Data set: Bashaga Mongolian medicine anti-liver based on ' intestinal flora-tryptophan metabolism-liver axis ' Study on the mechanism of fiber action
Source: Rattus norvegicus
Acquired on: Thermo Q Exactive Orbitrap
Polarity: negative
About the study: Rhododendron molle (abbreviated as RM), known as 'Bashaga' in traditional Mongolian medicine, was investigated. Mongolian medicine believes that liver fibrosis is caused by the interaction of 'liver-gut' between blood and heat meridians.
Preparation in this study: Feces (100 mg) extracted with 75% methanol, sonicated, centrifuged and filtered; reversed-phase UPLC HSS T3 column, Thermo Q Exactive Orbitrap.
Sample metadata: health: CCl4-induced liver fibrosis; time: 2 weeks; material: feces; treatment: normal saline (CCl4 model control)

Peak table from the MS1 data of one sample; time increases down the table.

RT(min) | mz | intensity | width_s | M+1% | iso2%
7.50 | 197.9097 | 2.4e4 | 37 | - | -
7.50 | 340.8356 | 2.3e4 | 22 | - | -
7.50 | 401.0875 | 2.1e4 | 57 | - | -
7.50 | 315.8247 | 2.1e4 | 24 | - | -
7.54 | 561.3274 | 3.4e5 | 9 | 29 | -
7.54 | 483.3114 | 1.9e5 | 9 | - | -
7.54 | 433.3322 | 1.5e5 | 11 | 29 | -
7.54 | 578.2186 | 1.3e5 | 11 | - | -
7.54 | 546.2814 | 9.3e4 | 11 | - | -
7.54 | 563.2709 | 7.1e4 | 7 | - | -
7.54 | 581.3319 | 6.9e4 | 13 | - | -
7.54 | 325.1843 | 4.7e4 | 87 | - | -
7.54 | 168.9306 | 3.8e4 | 61 | - | -
7.54 | 184.9015 | 3.2e4 | 46 | - | -
7.54 | 241.9115 | 3.0e4 | 13 | - | -
7.54 | 337.8766 | 2.8e4 | 48 | - | -
7.54 | 343.8199 | 2.5e4 | 22 | - | -
7.54 | 491.3737 | 2.1e4 | 9 | - | -
7.58 | 495.3149 | 1.0e5 | 11 | - | -
7.58 | 601.2469 | 8.0e4 | 15 | - | -
7.58 | 501.3220 | 6.3e4 | 15 | - | -
7.58 | 557.4419 | 4.9e4 | 9 | - | -
7.58 | 489.3220 | 3.1e4 | 37 | 84 | -
7.58 | 277.1445 | 3.0e4 | 15 | - | -
7.58 | 244.8843 | 2.6e4 | 20 | - | -
7.58 | 123.8934 | 2.3e4 | 28 | - | -
7.58 | 229.8740 | 1.9e4 | 18 | - | -
7.58 | 511.2708 | 1.9e4 | 24 | - | -
7.61 | 576.3328 | 2.1e5 | 9 | - | -
7.61 | 106.0398 | 1.2e5 | 7 | - | -
7.61 | 725.3960 | 6.8e4 | 11 | - | -
7.61 | 147.9380 | 5.7e4 | 52 | - | -
7.61 | 471.3480 | 5.7e4 | 11 | - | -
7.61 | 322.8507 | 5.1e4 | 87 | - | -
7.61 | 299.8242 | 3.6e4 | 57 | - | -
7.61 | 309.8565 | 2.6e4 | 39 | - | -
7.61 | 148.9417 | 2.4e4 | 17 | - | -
7.61 | 326.8464 | 2.4e4 | 39 | - | -
7.61 | 637.4310 | 2.2e4 | 15 | - | -
7.61 | 138.0185 | 2.1e4 | 26 | - | -
7.65 | 595.2890 | 9.3e4 | 9 | - | -
7.65 | 540.3026 | 5.7e4 | 18 | - | -
7.65 | 447.3478 | 4.8e4 | 9 | - | -
7.65 | 189.9308 | 4.1e4 | 48 | - | -
7.65 | 683.3846 | 4.0e4 | 13 | - | -
7.65 | 100.9521 | 3.4e4 | 87 | - | -
7.65 | 477.3062 | 3.4e4 | 9 | - | -
7.65 | 535.2724 | 3.3e4 | 22 | - | -
7.65 | 197.9056 | 2.3e4 | 46 | - | -
7.65 | 392.2893 | 2.3e4 | 11 | - | -
7.65 | 261.8510 | 2.0e4 | 22 | - | -
7.68 | 439.2158 | 3.0e5 | 9 | 24 | -
7.68 | 335.2593 | 2.2e5 | 9 | - | -
7.68 | 243.1962 | 1.9e5 | 13 | - | -
7.68 | 503.3379 | 1.4e5 | 15 | - | -
7.68 | 271.2280 | 1.2e5 | 9 | - | -
7.68 | 329.2156 | 8.4e4 | 17 | - | -
7.68 | 489.3586 | 7.9e4 | 17 | - | -
7.68 | 251.1652 | 4.8e4 | 17 | - | -
7.68 | 478.3617 | 3.2e4 | 24 | - | -
7.68 | 513.2871 | 3.1e4 | 11 | - | -
7.68 | 321.8721 | 3.1e4 | 65 | - | -
7.68 | 411.8805 | 2.4e4 | 11 | - | -
7.72 | 583.3362 | 4.0e5 | 9 | 32 | -
7.72 | 187.9410 | 1.9e5 | 148 | - | -
7.72 | 556.3175 | 1.3e5 | 9 | - | -
7.72 | 634.3334 | 1.2e5 | 9 | - | -
7.72 | 451.3428 | 1.2e5 | 11 | - | -
7.72 | 506.3244 | 1.2e5 | 9 | - | -
7.72 | 352.8535 | 1.1e5 | 109 | - | -
7.72 | 136.9086 | 9.3e4 | 130 | - | -
7.72 | 638.2762 | 7.5e4 | 9 | - | -
7.72 | 666.2703 | 7.1e4 | 9 | - | -
7.72 | 557.2731 | 4.1e4 | 20 | - | -
7.72 | 417.3012 | 3.8e4 | 13 | - | -
7.72 | 227.9346 | 3.5e4 | 35 | - | -
7.72 | 425.2909 | 2.9e4 | 17 | - | -
7.72 | 497.2943 | 2.9e4 | 15 | - | -
7.76 | 231.9312 | 2.6e5 | 215 | - | -
7.76 | 437.3121 | 1.0e5 | 11 | - | -
7.76 | 427.2156 | 8.8e4 | 11 | - | -
7.76 | 361.2385 | 6.7e4 | 9 | - | -
7.76 | 155.8960 | 4.2e4 | 26 | - | -
7.79 | 373.2383 | 2.7e5 | 7 | - | -
7.79 | 405.3010 | 2.6e5 | 15 | 33 | -
7.79 | 561.3275 | 2.1e5 | 9 | - | -
7.79 | 366.2106 | 2.1e5 | 9 | - | -
7.79 | 524.3354 | 1.6e5 | 9 | - | -
7.79 | 526.3514 | 1.4e5 | 9 | - | -
7.79 | 247.1701 | 1.2e5 | 7 | - | -
7.79 | 493.3014 | 1.1e5 | 13 | - | -
7.79 | 491.3376 | 7.8e4 | 22 | - | -
7.79 | 421.2960 | 4.8e4 | 20 | - | -
7.79 | 456.0508 | 4.2e4 | 13 | - | -
7.79 | 454.0536 | 3.4e4 | 9 | - | -
7.79 | 237.0612 | 2.9e4 | 13 | - | -
7.83 | 399.2541 | 1.6e5 | 7 | - | -
7.83 | 419.2801 | 7.3e4 | 17 | - | -
7.83 | 463.3432 | 6.4e4 | 26 | - | -
7.83 | 296.7363 | 4.0e4 | 59 | - | -
7.83 | 396.1606 | 3.8e4 | 17 | - | -
7.83 | 443.3159 | 3.7e4 | 13 | - | -
7.87 | 471.3479 | 2.5e5 | 9 | - | -
7.87 | 576.3328 | 2.5e5 | 9 | - | -
7.87 | 472.8334 | 5.2e4 | 89 | - | -
7.87 | 291.1603 | 2.2e4 | 20 | - | -
7.90 | 455.2416 | 2.6e5 | 11 | 22 | -
7.90 | 221.0854 | 2.0e5 | 72 | - | -
7.90 | 457.2960 | 6.4e4 | 7 | - | -
7.90 | 138.9057 | 3.9e4 | 70 | - | -
7.90 | 538.1294 | 3.5e4 | 15 | - | -
7.90 | 420.1130 | 2.8e4 | 15 | - | -
7.90 | 465.3210 | 2.6e4 | 20 | - | -
7.94 | 375.2541 | 3.5e5 | 9 | 28 | -
7.94 | 313.2386 | 3.2e5 | 9 | - | -
7.94 | 449.1273 | 1.6e5 | 11 | - | -
7.94 | 432.1372 | 1.5e5 | 11 | - | -
7.94 | 380.1661 | 1.5e5 | 11 | - | -
7.94 | 255.1965 | 1.4e5 | 7 | - | -
7.94 | 442.1658 | 1.3e5 | 11 | - | -
7.94 | 655.4789 | 1.2e5 | 46 | 45 | -
7.94 | 465.1562 | 1.2e5 | 11 | - | -
7.94 | 577.0787 | 9.4e4 | 11 | - | -
7.94 | 414.1586 | 9.1e4 | 11 | - | -
7.94 | 331.2311 | 8.6e4 | 15 | - | -
7.94 | 485.3270 | 8.0e4 | 9 | - | -
7.94 | 482.1461 | 7.0e4 | 11 | - | -
7.94 | 459.1563 | 7.0e4 | 11 | - | -
7.94 | 395.1731 | 7.0e4 | 15 | - | -
7.94 | 445.1743 | 6.8e4 | 11 | - | -
7.94 | 438.1713 | 6.5e4 | 13 | - | -
7.94 | 116.9297 | 6.3e4 | 9 | - | -
7.94 | 426.1023 | 5.5e4 | 11 | - | -
7.94 | 418.1401 | 4.1e4 | 15 | - | -
7.94 | 355.8493 | 3.9e4 | 20 | - | -
7.94 | 533.0691 | 3.8e4 | 11 | - | -
7.94 | 611.0858 | 3.5e4 | 11 | - | -
7.98 | 458.0853 | 2.9e5 | 11 | 24 | 85
7.98 | 473.3272 | 2.2e5 | 9 | 41 | -
7.98 | 543.0987 | 2.0e5 | 11 | 32 | 21
7.98 | 293.2124 | 1.8e5 | 15 | - | -
7.98 | 440.1502 | 1.2e5 | 11 | - | -
7.98 | 560.0883 | 1.1e5 | 11 | - | -
7.98 | 416.1427 | 1.0e5 | 11 | - | -
7.98 | 497.0939 | 9.5e4 | 11 | - | -
7.98 | 475.3432 | 7.4e4 | 15 | - | -
7.98 | 462.0792 | 7.1e4 | 20 | - | -
7.98 | 433.2183 | 6.6e4 | 9 | - | -
7.98 | 513.2525 | 6.2e4 | 9 | - | -
7.98 | 562.2238 | 5.9e4 | 9 | - | -
7.98 | 479.1543 | 4.7e4 | 9 | - | -
7.98 | 352.1708 | 4.0e4 | 15 | - | -
7.98 | 476.1465 | 3.5e4 | 13 | - | -
7.98 | 328.0521 | 3.4e4 | 28 | - | -
7.98 | 171.9097 | 3.3e4 | 17 | - | -
7.98 | 653.4628 | 3.0e4 | 85 | - | -
7.98 | 188.8609 | 2.1e4 | 20 | - | -
8.01 | 281.1580 | 3.5e5 | 7 | - | -
8.01 | 496.2681 | 2.3e5 | 11 | 31 | -
8.01 | 601.4106 | 2.0e5 | 11 | 47 | -
8.01 | 343.2283 | 8.0e4 | 26 | - | -
8.01 | 375.2212 | 6.4e4 | 11 | - | -
8.01 | 499.2679 | 6.1e4 | 11 | - | -
8.01 | 459.3482 | 4.3e4 | 11 | - | -
8.01 | 511.3086 | 3.2e4 | 13 | - | -
8.01 | 224.8030 | 2.4e4 | 37 | - | -
8.05 | 451.3430 | 1.5e5 | 11 | 25 | -
8.05 | 277.1445 | 1.0e5 | 9 | - | -
8.05 | 568.3563 | 8.8e4 | 11 | - | -
8.05 | 439.2853 | 8.1e4 | 11 | - | -
8.05 | 363.2752 | 7.4e4 | 9 | - | -
8.05 | 461.3638 | 6.2e4 | 15 | - | -
8.05 | 523.3638 | 4.4e4 | 43 | - | -
8.05 | 227.8940 | 3.5e4 | 37 | - | -
8.05 | 293.7414 | 3.1e4 | 37 | - | -
8.05 | 656.7141 | 2.7e4 | 37 | - | -
8.05 | 576.2033 | 2.7e4 | 9 | - | -
8.05 | 203.8443 | 2.2e4 | 20 | - | -
8.05 | 491.3744 | 2.2e4 | 20 | - | -
8.08 | 521.2940 | 2.0e5 | 13 | 32 | -
8.08 | 568.2175 | 2.0e5 | 6 | - | -
8.08 | 554.3461 | 1.9e5 | 9 | - | -
8.08 | 604.1948 | 1.8e5 | 6 | - | -
8.08 | 606.1917 | 1.7e5 | 6 | - | -
8.08 | 477.3586 | 1.4e5 | 15 | 31 | -
8.08 | 570.2144 | 1.3e5 | 6 | - | -
8.08 | 595.2368 | 8.8e4 | 9 | - | -
8.08 | 709.4006 | 4.9e4 | 9 | - | -
8.08 | 481.2596 | 4.3e4 | 17 | - | -
8.08 | 170.8699 | 3.7e4 | 22 | - | -
8.08 | 499.3637 | 3.4e4 | 11 | - | -
8.08 | 475.3066 | 3.2e4 | 15 | - | -
8.12 | 475.3274 | 1.8e5 | 7 | - | -
8.12 | 592.3619 | 1.4e5 | 9 | - | -
8.12 | 470.3125 | 1.1e5 | 11 | 47 | -
8.12 | 337.2384 | 8.8e4 | 13 | - | -
8.12 | 453.3224 | 6.2e4 | 13 | - | -
8.12 | 537.2899 | 5.6e4 | 11 | - | -
8.12 | 265.1479 | 3.7e4 | 13 | - | -
8.12 | 309.8567 | 3.0e4 | 11 | - | -
